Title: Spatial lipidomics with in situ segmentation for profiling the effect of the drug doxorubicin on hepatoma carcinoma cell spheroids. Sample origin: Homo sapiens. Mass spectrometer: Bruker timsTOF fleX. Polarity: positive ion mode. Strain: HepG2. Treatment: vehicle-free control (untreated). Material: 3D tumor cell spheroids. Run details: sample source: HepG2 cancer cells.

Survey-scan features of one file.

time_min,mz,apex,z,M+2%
8.82,810.587,3.7e3,1,28
8.83,754.526,6.1e3,-,-
8.83,728.511,4.8e3,1,-
8.83,734.559,9.3e3,-,-
8.84,273.036,1.6e4,1,3
8.84,361.967,3.9e3,1,-
8.84,735.563,4.2e3,1,-
8.86,782.557,8.6e3,1,-
8.86,728.511,5.4e3,1,-
8.86,756.541,4.8e3,1,-
8.87,706.529,7.6e3,1,10
8.87,395.111,6.2e3,1,-
8.87,754.526,5.2e3,1,-
8.87,733.548,3.8e3,-,-
8.87,760.575,1.2e4,1,-
8.87,732.544,9.1e3,-,-
8.87,786.590,5.1e3,1,-
8.89,457.013,3.9e3,-,-
8.89,758.559,4.3e3,1,-
8.91,395.111,7.9e3,-,-
8.92,184.070,1.4e4,-,-
8.92,333.014,3.6e3,-,-
8.92,361.967,8.0e3,1,8
8.92,344.965,4.0e3,1,-
8.93,283.056,5.6e3,1,-
8.93,433.233,4.0e3,1,-
8.93,333.014,3.6e3,1,-
8.93,760.575,1.4e4,1,-
8.93,732.544,1.4e4,1,-
8.93,786.590,7.0e3,1,-
8.93,706.528,6.7e3,1,-
8.93,758.559,6.3e3,1,-
8.93,395.111,7.7e3,1,-
8.94,283.065,4.0e3,-,-
8.95,457.013,6.6e3,-,-
8.96,261.084,4.3e3,-,-
8.97,782.557,1.4e4,1,23
8.97,754.526,6.7e3,1,-
8.97,728.511,5.4e3,1,-
8.97,808.573,4.8e3,1,-
